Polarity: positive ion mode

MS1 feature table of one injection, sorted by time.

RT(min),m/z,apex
16.39,476.421,1.2e1
16.40,539.530,5.6e1
16.40,665.673,3.2e1
16.40,528.550,2.8e1
16.40,341.273,1.7e1
16.40,876.646,1.2e1
16.41,553.538,5.8e1
16.41,494.470,5.2e1
16.41,482.472,4.2e1
16.41,653.660,4.1e1
16.41,693.697,2.7e1
16.41,566.887,2.7e1
16.41,313.238,2.2e1
16.41,111.517,1.5e1
16.41,146.981,5.3e1
16.41,496.489,4.9e1
16.41,647.623,4.7e1
16.41,549.514,4.6e1
16.41,837.581,3.6e1
16.41,103.957,3.1e1
16.42,265.963,6.2e1
16.42,583.595,5.0e1
16.42,666.688,4.9e1
16.42,506.465,4.5e1
16.42,533.478,3.8e1
16.42,643.583,3.5e1
16.42,511.490,3.2e1
16.42,468.449,2.5e1
16.42,115.088,2.4e1
16.42,501.388,1.6e1
16.42,527.428,1.2e1
16.42,839.597,1.1e1
16.43,619.596,6.6e1
16.43,600.541,5.8e1
16.43,690.682,5.2e1
16.43,657.591,3.5e1
16.43,734.768,2.8e1
16.43,714.676,2.7e1
16.43,516.460,2.4e1
16.43,170.097,2.2e1
16.43,145.961,1.5e1
16.44,579.567,6.2e1
16.44,718.715,4.7e1
16.44,535.496,4.2e1
16.44,601.538,3.7e1
16.44,487.363,2.8e1
16.45,563.524,5.2e1
16.45,532.480,4.5e1
16.45,793.573,4.4e1
16.45,613.564,4.1e1
16.45,146.979,3.9e1
16.45,661.624,3.6e1
16.45,541.556,3.3e1
16.45,667.687,3.0e1
16.45,469.930,2.7e1
16.45,504.452,2.5e1
16.45,466.435,1.9e1
16.46,591.559,6.5e1
16.46,656.620,4.9e1
16.46,143.962,3.1e1
16.46,471.332,2.4e1
16.46,1199.766,1.7e1
16.46,748.744,1.6e1
16.46,570.467,2.1e1
16.46,742.705,1.9e1
16.47,508.486,6.0e1
16.47,544.482,3.6e1
16.47,558.493,3.6e1
16.47,651.667,3.2e1
16.47,744.736,3.2e1
16.47,519.472,1.8e1
16.47,452.425,1.4e1
16.47,515.532,1.3e1
16.48,676.657,6.0e1
16.48,575.532,5.1e1
16.48,642.591,4.5e1
16.48,677.657,4.3e1
16.48,670.631,4.1e1
16.48,573.506,4.0e1
16.48,611.626,3.6e1
16.48,653.676,3.1e1
16.48,139.991,2.2e1
16.48,744.570,1.7e1
16.48,170.101,1.5e1
16.49,560.511,6.0e1
16.49,597.607,4.7e1
16.49,498.498,4.5e1
16.49,362.922,3.9e1
16.49,716.700,3.7e1
16.49,671.627,2.9e1
16.49,476.425,1.7e1
16.49,304.974,1.4e1
16.50,551.534,5.7e1
16.50,569.578,4.9e1
16.50,623.637,4.4e1
16.50,689.671,3.1e1
16.50,454.433,1.4e1
16.51,397.323,6.7e1
16.51,520.488,4.5e1
16.51,528.534,4.3e1
